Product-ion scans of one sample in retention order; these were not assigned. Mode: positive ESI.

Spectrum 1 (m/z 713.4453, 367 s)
1) 184.074	4
2) 185.076	1
3) 278.124	1
4) 341.307	1
5) 361.236	1
6) 713.444	100

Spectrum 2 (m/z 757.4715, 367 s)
1) 184.076	15
2) 185.077	1
3) 393.264	1
4) 757.471	100

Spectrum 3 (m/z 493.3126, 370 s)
1) 104.109	2
2) 125.001	1
3) 127.037	1
4) 155.070	2
5) 171.067	2
6) 184.075	31
7) 188.071	1
8) 215.090	1
9) 243.122	1
10) 258.113	1
11) 259.123	1
12) 313.269	1
13) 381.182	1
14) 478.336	1
15) 493.312	100

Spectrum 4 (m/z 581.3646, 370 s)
1) 127.045	1
2) 135.101	1
3) 137.048	1
4) 155.015	1
5) 171.068	1
6) 182.108	1
7) 184.047	1
8) 184.073	13
9) 185.081	2
10) 209.133	1
11) 213.109	1
12) 232.095	1
13) 247.090	1
14) 247.138	1
15) 259.118	1
16) 261.219	1
17) 313.283	1
18) 315.186	1
19) 339.280	1
20) 342.143	1
21) 367.336	1
22) 538.262	2
23) 539.247	1
24) 539.284	1
25) 557.228	1
26) 558.294	1
27) 560.277	1
28) 581.365	100

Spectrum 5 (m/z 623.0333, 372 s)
1) 184.076	28
2) 245.937	5
3) 269.939	5
4) 289.944	9
5) 291.934	6
6) 292.922	4
7) 329.956	6
8) 331.950	10
9) 333.950	4
10) 351.961	9
11) 353.941	4
12) 371.973	4
13) 393.967	22
14) 413.978	15
15) 415.973	15
16) 416.954	4
17) 455.990	20
18) 457.977	7
19) 475.990	24
20) 477.988	39
21) 478.977	4
22) 539.890	6
23) 540.006	100
24) 541.007	12
25) 557.939	4
26) 558.017	27
27) 559.016	4
28) 623.028	91

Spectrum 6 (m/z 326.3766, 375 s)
1) 184.206	2
2) 186.223	21
3) 187.227	2
4) 326.376	100

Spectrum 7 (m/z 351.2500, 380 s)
1) 95.073	5
2) 125.001	5
3) 137.049	6
4) 141.085	6
5) 149.030	7
6) 184.058	12
7) 184.078	14
8) 191.096	5
9) 216.991	5
10) 227.202	5
11) 240.232	8
12) 240.270	16
13) 246.082	5
14) 269.025	6
15) 276.192	8
16) 279.277	19
17) 297.056	7
18) 304.170	6
19) 317.123	6
20) 322.307	31
21) 349.224	24
22) 351.249	100

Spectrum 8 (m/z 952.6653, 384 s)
1) 104.111	20
2) 105.115	2
3) 146.987	2
4) 184.075	5
5) 487.279	44
6) 488.283	12
7) 489.288	2
8) 524.366	2
9) 525.357	1
10) 546.352	100
11) 547.355	31
12) 548.356	6

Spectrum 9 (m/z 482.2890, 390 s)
1) 104.104	6
2) 105.079	8
3) 107.091	6
4) 123.104	6
5) 125.002	10
6) 126.028	11
7) 145.098	15
8) 149.136	10
9) 155.010	16
10) 167.081	6
11) 184.077	64
12) 189.129	9
13) 201.164	7
14) 208.062	12
15) 225.167	7
16) 239.234	9
17) 310.319	7
18) 313.268	100
19) 314.273	17
20) 315.272	12
21) 321.250	6
22) 324.238	6
23) 330.147	9
24) 333.204	9
25) 339.257	11
26) 341.305	20
27) 342.298	6
28) 465.288	7

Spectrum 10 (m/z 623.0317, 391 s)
1) 184.076	34
2) 204.973	5
3) 247.934	4
4) 269.945	4
5) 287.945	4
6) 289.942	5
7) 309.953	4
8) 331.948	11
9) 333.944	4
10) 351.963	9
11) 352.943	6
12) 353.949	4
13) 373.962	5
14) 393.971	23
15) 395.969	6
16) 413.974	12
17) 415.969	10
18) 416.956	4
19) 455.984	18
20) 457.980	8
21) 475.992	21
22) 477.990	35
23) 478.984	4
24) 540.006	100
25) 541.011	12
26) 558.012	28
27) 559.031	4
28) 623.033	85

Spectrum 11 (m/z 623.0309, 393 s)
1) 184.074	27
2) 245.940	4
3) 287.952	6
4) 289.940	7
5) 290.930	7
6) 291.943	4
7) 329.953	5
8) 331.955	15
9) 333.957	5
10) 351.962	8
11) 373.966	6
12) 391.978	5
13) 393.970	26
14) 395.968	5
15) 411.985	5
16) 413.971	18
17) 415.974	18
18) 455.984	26
19) 457.985	7
20) 464.286	6
21) 475.994	23
22) 477.991	43
23) 540.004	100
24) 541.013	11
25) 558.015	38
26) 559.028	5
27) 602.027	4
28) 623.032	95

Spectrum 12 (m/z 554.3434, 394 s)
1) 109.110	2
2) 116.074	100
3) 117.076	7
4) 121.105	2
5) 123.119	3
6) 134.084	4
7) 141.068	2
8) 142.091	2
9) 144.060	2
10) 155.008	2
11) 184.074	28
12) 185.080	6
13) 214.054	2
14) 247.209	2
15) 249.257	2
16) 288.085	2
17) 341.222	3
18) 341.302	65
19) 342.310	10
20) 343.314	3
21) 368.332	2
22) 382.324	3
23) 490.308	2
24) 504.306	2
25) 524.390	2
26) 551.348	7
27) 552.361	3
28) 552.422	3

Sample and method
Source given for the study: animalia
MS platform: maXis
Preparation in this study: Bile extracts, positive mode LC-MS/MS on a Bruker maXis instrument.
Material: bile
Method: positive mode LC-MS/MS, maXis
Dataset: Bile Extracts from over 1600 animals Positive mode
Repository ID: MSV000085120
